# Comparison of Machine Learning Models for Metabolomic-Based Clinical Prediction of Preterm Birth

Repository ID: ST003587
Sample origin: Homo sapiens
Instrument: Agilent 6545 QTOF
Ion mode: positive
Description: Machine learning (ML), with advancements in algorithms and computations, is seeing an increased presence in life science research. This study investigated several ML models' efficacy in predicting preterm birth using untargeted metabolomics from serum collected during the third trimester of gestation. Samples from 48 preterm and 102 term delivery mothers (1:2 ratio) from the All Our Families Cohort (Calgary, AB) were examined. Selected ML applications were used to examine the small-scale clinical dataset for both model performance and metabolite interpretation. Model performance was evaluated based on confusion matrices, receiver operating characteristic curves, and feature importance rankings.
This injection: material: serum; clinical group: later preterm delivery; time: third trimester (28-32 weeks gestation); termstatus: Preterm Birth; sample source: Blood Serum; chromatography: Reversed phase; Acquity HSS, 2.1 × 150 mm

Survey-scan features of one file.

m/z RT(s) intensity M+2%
270.957 59 8.4e2 -
204.123 59 7.6e2 -
215.139 59 7.5e2 -
172.040 59 5.8e2 -
228.126 59 4.3e2 -
249.155 59 4.2e2 -
168.076 59 4.2e2 -
123.092 59 1.0e3 -
157.097 59 4.6e2 -
180.101 60 1.4e3 -
241.154 60 1.3e3 -
389.178 60 4.7e2 -
231.144 60 4.6e2 -
346.121 60 4.3e2 -
120.066 60 1.4e3 -
282.118 60 6.7e2 -
176.102 60 5.5e2 -
147.077 60 2.3e3 -
102.127 60 2.0e3 -
178.107 60 1.5e3 -
291.104 60 1.1e3 -
170.079 60 9.7e2 -
90.055 60 7.0e2 -
102.091 60 6.7e2 -
170.092 60 6.5e2 -
138.054 61 2.8e3 -
141.068 61 1.3e3 -
229.119 61 8.4e2 -
187.109 61 5.0e2 -
184.073 61 4.7e2 -
245.074 61 4.5e2 -
127.072 61 4.0e2 -
110.071 61 6.8e2 -
260.113 61 1.9e3 -
136.075 61 8.7e2 -
137.046 61 8.3e2 -
165.055 61 5.5e2 -
150.058 62 2.8e3 -
220.118 62 2.1e3 -
213.123 62 1.4e3 -
70.065 62 1.1e3 -
219.084 62 1.1e3 -
146.092 62 1.1e3 -
142.047 62 8.3e2 -
133.032 62 7.8e2 -
212.090 62 4.2e2 -
160.099 62 1.0e3 -
152.070 62 8.4e2 -
320.156 62 6.2e2 -
240.084 62 1.1e3 -
160.097 62 9.0e2 -
217.118 62 7.5e2 -
206.102 62 4.9e2 -
162.076 62 4.2e2 -
216.097 63 1.5e3 -
172.096 63 1.1e3 -
262.128 63 1.0e3 -
202.108 63 9.5e2 -
134.027 63 9.2e2 -
174.113 63 8.8e2 -
205.048 63 5.4e2 -
129.066 63 5.4e2 -
249.036 63 4.3e2 -
198.074 63 1.3e3 -
128.070 63 8.6e2 -
222.097 63 4.9e2 -
261.094 63 4.7e2 -
126.055 63 2.5e3 -
231.084 63 1.7e3 -
156.063 63 1.3e3 -
190.107 63 1.2e3 -
232.117 63 9.3e2 -
184.058 63 4.9e2 -
247.078 63 4.4e2 -
159.028 64 9.1e2 -
104.071 64 7.6e2 -
209.089 64 5.4e2 -
108.044 64 4.9e2 -
308.133 64 4.7e2 -
188.092 64 1.0e3 -
324.127 64 9.0e2 -
170.040 64 4.5e2 -
140.032 64 4.7e2 -
249.107 64 4.4e2 -
102.055 65 4.9e2 -
152.032 65 1.2e3 -
96.044 66 5.1e2 -
93.055 66 4.0e2 -
243.083 67 4.5e2 -
224.936 67 6.1e2 -
158.043 67 5.7e2 -
202.060 68 5.3e2 -
223.048 68 1.0e3 -
133.926 68 5.9e2 -
154.047 69 1.9e3 -
182.951 69 9.0e2 -
194.555 69 6.7e2 -
209.059 69 1.7e3 -
156.036 69 1.3e3 -
98.984 69 9.8e2 -
176.550 69 7.1e2 -
166.978 69 4.8e2 -
114.025 69 1.0e3 -
104.039 69 8.8e2 -
81.010 69 8.0e2 -
94.018 69 4.5e2 -
238.013 70 1.6e3 -
131.929 70 1.5e3 -
286.043 70 9.4e2 -
158.048 70 7.7e2 -
85.498 70 7.6e2 -
213.037 70 2.3e3 -
94.504 70 1.5e3 -
172.956 70 6.9e2 -
120.014 70 5.3e2 -
112.530 70 2.6e3 -
103.023 70 2.2e3 -
125.018 70 4.5e2 -
112.991 71 1.1e3 -
157.083 71 1.0e3 -
215.070 71 9.5e2 -
188.000 72 1.2e3 -
193.997 72 1.4e3 -
122.964 72 4.7e2 -
192.979 72 2.3e3 -
86.518 72 2.1e3 -
66.004 72 2.0e3 -
199.108 72 7.4e2 -
89.507 73 2.4e3 -
158.962 73 1.1e3 -
136.048 73 1.1e3 -
191.972 73 6.9e2 -
137.019 73 6.8e2 -
147.031 73 6.1e2 -
161.029 73 5.3e2 -
90.507 73 4.0e2 -
132.004 73 1.0e3 -
97.969 73 5.0e2 -
313.079 73 8.2e2 -
219.084 74 2.2e3 -
196.042 74 1.0e3 -
249.094 74 6.6e2 -
126.026 74 4.9e2 -
162.050 74 4.9e2 -
299.029 74 1.5e3 -
146.091 74 1.5e3 -
208.068 74 7.8e2 -
284.169 74 7.6e2 -
226.045 74 6.8e2 -
194.618 74 6.4e2 -
315.001 74 6.1e2 -
251.042 74 4.8e2 -
248.078 74 4.7e2 -
148.097 74 2.0e3 -
152.031 74 1.8e3 -
302.120 74 1.7e3 -
293.170 74 1.1e3 -
267.057 74 8.6e2 -
174.076 74 8.1e2 -
248.112 74 7.2e2 -
206.101 74 6.8e2 -
388.228 74 6.5e2 -
188.006 74 6.4e2 -
303.030 74 6.3e2 -
292.138 74 5.1e2 -
337.062 74 5.0e2 -
342.040 74 4.7e2 -
467.056 74 4.5e2 -
306.082 74 4.5e2 -
84.081 74 4.4e2 -
98.096 74 4.3e2 -
278.645 74 4.0e2 -
216.097 75 2.7e3 -
144.102 75 2.4e3 -
176.091 75 2.1e3 -
104.053 75 1.8e3 -
287.650 75 1.8e3 -
204.063 75 1.7e3 -
205.068 75 1.7e3 -
128.070 75 1.7e3 -
156.076 75 1.5e3 -
172.096 75 1.4e3 -
247.078 75 1.3e3 -
203.138 75 1.2e3 -
318.078 75 1.2e3 -
230.063 75 1.1e3 -
214.107 75 1.1e3 -
190.052 75 1.1e3 -
231.047 75 1.1e3 -
84.044 75 1.1e3 -
226.107 75 1.0e3 -
126.066 75 1.0e3 -
234.097 75 9.9e2 -
299.194 75 9.7e2 -
259.127 75 9.0e2 -
172.132 75 8.8e2 -
230.112 75 8.7e2 -
143.117 75 8.2e2 -
269.184 75 7.8e2 -
381.135 75 7.7e2 -
